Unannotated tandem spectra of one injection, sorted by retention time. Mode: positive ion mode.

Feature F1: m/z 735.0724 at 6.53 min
{732.218, 4; 496.340, 3; 185.075, 5; 184.072, 100; 125.000, 8; 86.097, 3}

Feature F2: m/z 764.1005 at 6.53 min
{762.552, 4; 756.555, 3; 736.600, 14; 735.591, 10; 734.560, 36; 721.450, 6; 625.521, 4; 623.509, 45; 623.487, 21; 601.522, 4; 579.542, 19; 579.521, 52; 525.363, 3; 478.337, 3; 361.270, 4; 186.078, 40; 185.077, 37; 184.073, 100}

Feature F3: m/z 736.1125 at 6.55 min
{185.076, 20; 184.073, 100; 125.000, 5; 86.097, 2}

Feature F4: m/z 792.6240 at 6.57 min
{734.575, 18; 651.535, 100; 607.560, 4; 365.306, 4; 184.072, 9}

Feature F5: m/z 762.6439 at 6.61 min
{760.159, 13; 186.078, 32; 185.076, 58; 184.073, 100; 125.000, 7; 86.098, 3}

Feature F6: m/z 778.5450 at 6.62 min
{778.536, 87; 762.585, 15; 761.613, 4; 761.583, 4; 760.583, 6; 637.523, 100; 593.544, 8; 184.069, 2}

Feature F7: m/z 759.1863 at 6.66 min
{504.340, 3; 185.076, 8; 184.074, 100}

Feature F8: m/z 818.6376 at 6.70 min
{760.586, 100; 677.549, 28; 184.073, 11}

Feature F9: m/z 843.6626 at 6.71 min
{843.652, 5; 786.612, 4; 785.598, 7; 785.558, 3; 760.588, 100; 702.549, 23; 658.597, 6; 184.074, 11}

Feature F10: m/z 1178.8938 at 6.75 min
{1178.887, 11; 811.611, 3; 810.616, 8; 810.584, 3; 809.603, 5; 809.570, 2; 808.581, 4; 788.640, 9; 788.605, 16; 787.625, 15; 787.595, 16; 786.601, 100; 783.566, 2; 782.570, 5; 761.580, 4; 760.592, 7; 749.608, 3; 184.074, 7}

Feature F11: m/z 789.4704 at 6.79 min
{787.092, 6; 187.080, 4; 186.077, 30; 185.076, 44; 184.073, 100; 124.999, 3}

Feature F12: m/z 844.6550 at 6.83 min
{844.653, 22; 786.602, 100; 184.073, 10}

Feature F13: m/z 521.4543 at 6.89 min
{521.456, 100; 503.511, 2; 491.513, 1; 283.281, 2; 282.280, 1; 265.273, 11; 264.269, 9; 256.265, 1; 253.273, 1; 252.264, 1; 237.234, 1; 236.239, 1; 211.207, 1; 121.101, 1; 83.087, 1; 81.074, 1}

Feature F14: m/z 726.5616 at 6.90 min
{603.536, 23; 603.510, 3; 601.543, 7; 585.523, 53; 567.522, 3; 486.287, 21; 460.280, 3; 390.285, 9; 390.266, 8; 364.278, 3; 364.258, 46; 363.292, 100; 339.294, 4; 337.278, 8; 337.256, 3; 332.308, 5; 279.280, 8; 266.285, 5}

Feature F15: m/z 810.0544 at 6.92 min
{810.050, 4; 808.010, 3; 750.506, 3; 627.538, 2; 626.515, 2; 184.073, 100; 125.001, 3}

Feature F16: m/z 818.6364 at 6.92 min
{760.584, 20; 677.553, 100; 184.073, 3}

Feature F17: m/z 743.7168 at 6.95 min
{743.711, 26; 725.617, 3; 604.546, 2; 603.534, 92; 602.521, 100; 601.522, 7; 314.279, 3; 313.274, 5}

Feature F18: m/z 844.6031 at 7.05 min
{844.596, 70; 786.603, 100; 703.566, 44; 659.598, 5; 184.074, 10}

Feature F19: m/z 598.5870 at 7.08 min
{598.591, 100; 581.493, 4; 581.452, 4; 540.534, 17; 535.550, 1; 522.537, 2; 369.347, 2; 59.063, 18}

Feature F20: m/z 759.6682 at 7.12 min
{757.212, 2; 741.627, 5; 618.554, 42; 617.548, 4; 184.073, 100; 124.999, 2}

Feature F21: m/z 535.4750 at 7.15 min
{535.469, 9; 517.518, 22; 505.516, 7; 283.282, 14; 282.279, 13; 271.282, 2; 270.281, 2; 265.271, 100; 264.269, 91; 253.271, 10; 252.268, 9}

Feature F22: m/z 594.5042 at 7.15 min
{594.509, 83; 577.507, 10; 577.476, 14; 576.575, 6; 576.546, 14; 559.518, 6; 559.474, 100; 534.556, 6; 485.439, 13; 339.312, 5; 339.286, 40; 327.295, 7; 325.274, 81; 309.244, 31; 297.249, 6; 295.225, 15; 264.273, 6; 251.255, 13}

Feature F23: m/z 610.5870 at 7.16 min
{610.586, 51; 593.537, 6; 593.507, 26; 575.494, 100; 574.492, 3; 573.455, 4; 366.304, 3; 365.308, 3; 341.300, 9; 340.297, 8; 339.282, 22; 338.276, 24; 337.273, 14; 313.266, 19; 312.262, 28; 311.259, 19; 263.243, 3; 59.064, 7}

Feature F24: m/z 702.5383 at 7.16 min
{702.546, 100; 684.538, 2; 684.507, 1; 561.522, 11; 540.544, 1; 462.301, 3; 438.292, 1; 392.291, 6; 390.279, 2; 364.261, 17; 339.289, 38; 313.274, 5; 311.260, 10; 279.268, 1; 266.284, 1}

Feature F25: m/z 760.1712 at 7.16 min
{619.555, 10; 618.553, 17; 185.075, 3; 184.074, 100; 124.997, 2}

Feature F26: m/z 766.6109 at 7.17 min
{766.615, 100; 764.093, 1; 625.518, 29; 603.522, 1; 339.285, 2; 187.084, 1; 186.077, 4; 185.075, 5; 184.073, 8}

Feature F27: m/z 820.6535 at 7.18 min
{762.602, 12; 679.568, 100; 393.338, 4; 184.073, 2}

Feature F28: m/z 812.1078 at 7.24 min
{810.024, 2; 752.528, 4; 628.538, 3; 184.073, 100; 125.000, 3}

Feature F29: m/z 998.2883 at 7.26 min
{998.288, 100; 963.262, 10; 720.540, 1; 667.179, 1; 579.536, 1; 519.141, 2; 503.108, 7; 445.122, 11; 429.091, 12; 415.039, 1; 371.102, 16; 355.071, 15; 341.018, 5; 297.080, 1; 281.051, 4; 267.000, 2; 223.065, 1; 221.085, 1}

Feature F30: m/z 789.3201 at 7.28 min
{787.099, 10; 525.373, 2; 524.367, 2; 185.076, 31; 184.073, 100; 125.000, 7; 86.098, 3}

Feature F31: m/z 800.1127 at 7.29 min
{800.101, 35; 789.617, 97; 788.618, 80; 752.525, 7; 751.521, 12; 658.583, 16; 656.585, 4; 630.548, 5; 628.536, 9; 627.530, 9; 621.548, 8; 621.531, 6; 616.542, 4; 603.534, 34; 339.285, 24; 313.276, 8; 185.076, 4; 184.072, 100}

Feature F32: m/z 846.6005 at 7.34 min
{788.616, 100; 705.578, 12; 184.073, 11}

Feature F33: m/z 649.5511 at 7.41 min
{649.549, 100; 632.498, 2; 631.612, 8; 565.510, 6; 548.552, 8; 548.527, 5; 537.317, 5; 491.389, 5; 438.403, 7; 386.316, 3; 342.294, 3; 311.243, 1; 277.205, 3; 175.041, 2; 167.108, 1; 59.068, 5; 59.062, 11}

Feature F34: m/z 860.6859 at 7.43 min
{860.678, 34; 802.634, 100; 801.550, 5; 773.593, 2; 677.555, 5; 632.572, 2; 184.073, 10}

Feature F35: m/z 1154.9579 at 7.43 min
{589.478, 24; 588.533, 100}

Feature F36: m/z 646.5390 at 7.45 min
{646.539, 100; 629.514, 34; 611.497, 30; 377.310, 11; 375.291, 4; 361.269, 4; 349.277, 5; 339.286, 14; 337.272, 14; 325.271, 11; 323.257, 6; 313.270, 3; 311.262, 17; 309.240, 5; 301.254, 3; 299.253, 5; 264.270, 5; 257.228, 4}

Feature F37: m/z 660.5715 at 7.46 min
{643.522, 80; 625.512, 54; 389.301, 6; 387.280, 16; 386.279, 16; 385.273, 7; 363.288, 11; 339.289, 4; 337.273, 14; 315.279, 53; 314.277, 100; 313.271, 67; 312.241, 11; 311.252, 18; 294.230, 9; 293.226, 5; 289.252, 3; 213.161, 3}

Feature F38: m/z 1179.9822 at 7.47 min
{1179.990, 4; 613.566, 8; 613.479, 100; 612.545, 22; 611.547, 9; 611.518, 6; 610.551, 5; 589.479, 20; 588.528, 4; 585.542, 4; 585.513, 4; 584.536, 4; 577.508, 8; 576.500, 9; 550.495, 7; 340.293, 4; 315.280, 3; 312.262, 5}

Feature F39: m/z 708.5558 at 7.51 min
{708.547, 100; 691.546, 5; 691.529, 7; 673.587, 8; 673.504, 12; 667.239, 26; 663.461, 4; 649.495, 5; 607.393, 6; 590.481, 4; 575.496, 3; 437.322, 4; 385.272, 21; 363.294, 15; 363.274, 4; 311.241, 4; 201.163, 5; 184.075, 4}

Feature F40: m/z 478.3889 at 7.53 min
{396.413, 28; 88.112, 100}

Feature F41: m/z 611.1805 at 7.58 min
{611.184, 2; 594.519, 10; 593.514, 4; 576.508, 100; 575.504, 38; 340.294, 47; 339.291, 63; 338.278, 4; 337.275, 4; 314.276, 4; 313.275, 7; 312.263, 29; 311.259, 45}

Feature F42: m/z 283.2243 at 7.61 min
{265.257, 3; 223.169, 100; 171.025, 3; 167.115, 4; 167.104, 9; 149.103, 7; 139.111, 2; 125.096, 5; 123.077, 3; 109.100, 2; 85.067, 5; 57.073, 25}

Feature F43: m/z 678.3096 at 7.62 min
{663.465, 100; 643.538, 49; 339.290, 18}

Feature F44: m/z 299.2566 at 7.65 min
{299.261, 100; 187.003, 56; 153.011, 4; 137.134, 4; 130.941, 57; 117.093, 7; 96.953, 16; 95.086, 12; 85.099, 6; 71.090, 16; 57.075, 7; 57.038, 1}

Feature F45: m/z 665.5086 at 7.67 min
{665.505, 100; 609.400, 20; 608.396, 4; 553.334, 16; 552.333, 7; 497.272, 10; 496.269, 8; 495.270, 2; 441.210, 2; 440.207, 3; 439.200, 1; 385.147, 1; 384.148, 1; 329.082, 1; 328.078, 1}

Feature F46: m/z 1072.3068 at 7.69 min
{1072.310, 100; 1037.274, 10; 577.124, 1; 519.158, 1; 503.106, 5; 445.124, 9; 429.089, 11; 415.040, 2; 371.101, 14; 355.073, 14; 341.017, 4; 297.079, 1; 295.103, 1; 281.051, 4; 266.999, 2; 223.066, 1; 221.088, 1; 207.032, 1}

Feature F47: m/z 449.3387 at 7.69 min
{449.344, 100; 59.063, 82}

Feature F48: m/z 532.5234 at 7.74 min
{515.419, 9; 515.393, 28; 333.290, 30; 329.204, 2; 319.283, 6; 151.096, 100; 143.012, 5; 133.090, 16; 89.059, 21}

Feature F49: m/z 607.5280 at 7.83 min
{607.523, 92; 589.581, 8; 589.523, 100; 551.372, 4; 551.334, 40; 495.270, 42; 495.246, 5; 439.198, 16; 383.142, 13; 339.288, 44; 327.288, 5; 327.074, 4; 325.275, 25; 313.276, 3; 311.250, 4; 299.252, 4; 262.248, 4; 250.250, 5}

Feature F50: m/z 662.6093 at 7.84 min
{645.546, 80; 627.535, 100; 391.321, 10; 365.305, 14; 363.290, 62; 339.290, 75; 337.275, 14; 317.284, 2; 311.258, 14; 289.253, 15; 271.242, 9; 265.254, 2}

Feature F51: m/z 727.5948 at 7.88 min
{727.590, 47; 686.464, 11; 686.427, 22; 668.492, 7; 667.485, 100; 607.461, 29; 351.223, 4; 295.194, 15; 59.063, 2}

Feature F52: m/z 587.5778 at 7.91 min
{570.518, 8; 552.508, 100; 551.506, 3; 342.310, 3; 314.278, 52; 313.275, 46}

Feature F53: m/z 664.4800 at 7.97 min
{647.553, 45; 629.542, 61; 608.394, 15; 552.333, 11; 496.270, 9; 495.261, 5; 365.295, 15; 364.293, 20; 363.289, 9; 341.296, 61; 340.293, 100; 339.289, 58; 291.259, 7; 290.256, 15; 289.252, 9; 273.249, 4; 272.245, 9; 271.241, 6}

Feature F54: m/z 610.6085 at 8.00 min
{593.541, 3; 593.507, 7; 577.540, 6; 577.504, 5; 575.504, 100; 355.074, 6; 341.305, 12; 339.289, 52; 337.274, 4; 313.275, 15; 311.257, 32; 309.242, 2; 266.995, 2; 265.251, 3; 219.210, 4; 135.119, 3; 95.086, 2; 59.062, 3}

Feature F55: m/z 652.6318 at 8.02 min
{635.587, 5; 635.548, 26; 634.625, 24; 617.541, 100; 575.500, 28; 547.466, 37; 409.331, 15; 381.301, 75; 378.307, 10; 364.298, 6; 353.267, 41; 340.296, 9; 329.292, 8; 328.295, 15; 327.290, 10; 314.275, 9; 313.269, 11; 59.064, 6}

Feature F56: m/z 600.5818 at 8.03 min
{583.532, 8; 565.521, 100; 341.309, 3; 327.290, 48; 313.274, 47; 299.259, 3}

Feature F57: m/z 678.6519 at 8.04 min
{678.644, 100; 661.568, 10; 661.496, 4; 661.455, 4; 660.674, 3; 643.554, 8; 602.594, 3; 580.549, 6; 580.528, 3; 379.312, 2; 378.313, 3; 377.300, 2; 340.293, 5; 339.292, 3; 317.279, 2; 198.081, 2; 197.078, 3; 59.063, 7}

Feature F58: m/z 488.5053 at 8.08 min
{488.500, 100; 486.928, 5; 471.471, 22; 327.256, 3; 313.270, 1; 303.290, 14; 289.291, 4; 289.274, 17; 215.129, 4; 107.071, 37; 89.058, 5}

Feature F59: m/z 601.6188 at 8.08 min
{584.534, 7; 566.522, 100; 342.307, 3; 341.304, 2; 328.293, 23; 327.290, 19; 314.278, 21; 313.274, 21; 299.258, 2}

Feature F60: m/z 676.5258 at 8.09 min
{659.563, 84; 659.498, 2; 658.652, 2; 641.552, 89; 391.322, 3; 377.305, 72; 365.308, 2; 339.290, 100; 325.274, 4; 303.267, 17; 285.259, 12; 265.252, 2; 205.194, 2; 197.080, 4; 191.178, 2; 135.117, 2}

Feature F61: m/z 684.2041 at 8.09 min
{684.205, 100; 682.040, 1; 563.064, 1; 489.051, 1; 429.088, 26; 415.039, 1; 400.982, 2; 355.071, 9; 341.017, 15; 324.984, 1; 295.106, 1; 281.054, 3; 266.998, 2; 221.085, 5; 207.034, 2; 147.066, 1}

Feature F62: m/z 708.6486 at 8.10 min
{708.650, 100; 690.504, 2; 673.632, 4; 673.575, 5; 663.477, 4; 663.445, 15; 660.522, 5; 648.508, 5; 643.534, 3; 607.381, 3; 603.583, 6; 551.328, 11; 495.276, 3; 495.267, 5; 322.225, 3; 184.072, 4; 88.113, 52; 88.077, 5}

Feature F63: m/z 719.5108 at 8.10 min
{719.519, 100; 659.490, 37; 604.556, 2; 603.481, 1; 599.484, 1; 578.526, 2; 377.236, 2; 347.230, 1; 321.212, 27; 184.072, 1}

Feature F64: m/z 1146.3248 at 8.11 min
{1146.329, 100; 1111.291, 11; 889.298, 1; 651.133, 1; 519.136, 2; 503.108, 4; 445.122, 8; 429.089, 11; 415.032, 1; 371.101, 12; 355.071, 12; 341.018, 4; 297.086, 1; 295.107, 1; 281.051, 4; 267.002, 1; 223.060, 1; 221.083, 1}

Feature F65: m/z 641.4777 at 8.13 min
{624.553, 3; 606.546, 100; 605.544, 10; 604.533, 6; 342.300, 6; 341.295, 11; 340.292, 11; 339.288, 4}

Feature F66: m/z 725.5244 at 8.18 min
{665.503, 3; 665.459, 21; 664.471, 2; 664.459, 4; 643.528, 100; 609.402, 3; 608.418, 7; 552.352, 3; 440.233, 2; 335.126, 3; 59.065, 2}

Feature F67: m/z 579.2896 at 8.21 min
{579.292, 24; 301.141, 100}

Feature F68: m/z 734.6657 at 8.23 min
{717.610, 4; 699.396, 3; 674.513, 4; 674.471, 9; 647.631, 5; 646.618, 3; 629.614, 7; 628.612, 4; 609.277, 4; 593.586, 24; 184.073, 100; 88.112, 30}

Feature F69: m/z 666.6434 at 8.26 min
{649.570, 20; 648.629, 3; 631.558, 100; 630.557, 4; 629.547, 3; 392.324, 3; 367.313, 4; 366.310, 4; 365.299, 6; 364.294, 5; 363.290, 2; 343.311, 4; 342.310, 7; 341.301, 9; 340.292, 8; 339.291, 4; 314.279, 4; 313.275, 2}

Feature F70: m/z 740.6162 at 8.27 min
{740.625, 100; 723.596, 49; 723.521, 3; 705.582, 36; 658.544, 12; 599.506, 7; 551.484, 2; 467.365, 2; 443.361, 3; 441.357, 2; 441.336, 9; 369.360, 2; 369.327, 3; 367.319, 2; 367.295, 4; 365.304, 2; 339.294, 17; 175.148, 2}

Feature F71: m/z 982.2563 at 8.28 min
{982.260, 100; 964.303, 1; 870.696, 1; 670.550, 1; 519.147, 2; 503.107, 2; 445.118, 10; 429.087, 7; 415.036, 1; 371.101, 14; 355.072, 13; 341.018, 4; 297.080, 2; 281.051, 4; 267.001, 2; 223.062, 1}

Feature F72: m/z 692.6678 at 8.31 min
{675.583, 95; 674.579, 4; 657.574, 100; 656.571, 4; 414.271, 16; 413.268, 10; 393.327, 27; 392.326, 34; 391.321, 14; 366.311, 4; 341.296, 27; 340.293, 55; 339.289, 33; 319.291, 4; 318.288, 9; 317.282, 5; 301.142, 5; 300.277, 5}

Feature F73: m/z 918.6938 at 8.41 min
{918.692, 100; 860.676, 1; 859.619, 6; 817.717, 1; 735.625, 5; 713.659, 1; 640.589, 27; 623.566, 2; 605.551, 16; 549.481, 1; 367.322, 3; 341.305, 5; 339.289, 5; 313.274, 2; 279.160, 8; 205.085, 3; 184.076, 1; 149.024, 2}

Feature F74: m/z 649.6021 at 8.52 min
{631.622, 100; 630.619, 2; 613.610, 11; 601.613, 3; 367.322, 4; 339.290, 3; 283.282, 2; 282.279, 3; 265.272, 16; 264.269, 21}

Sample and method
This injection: run type: pooled QC; method: positive mode QTOF
Study: Metabolomics Workbench ST000680 - GNPS - Functional genomics study on Non Alcoholic fatty liver disease (NAFLD) - part III
MassIVE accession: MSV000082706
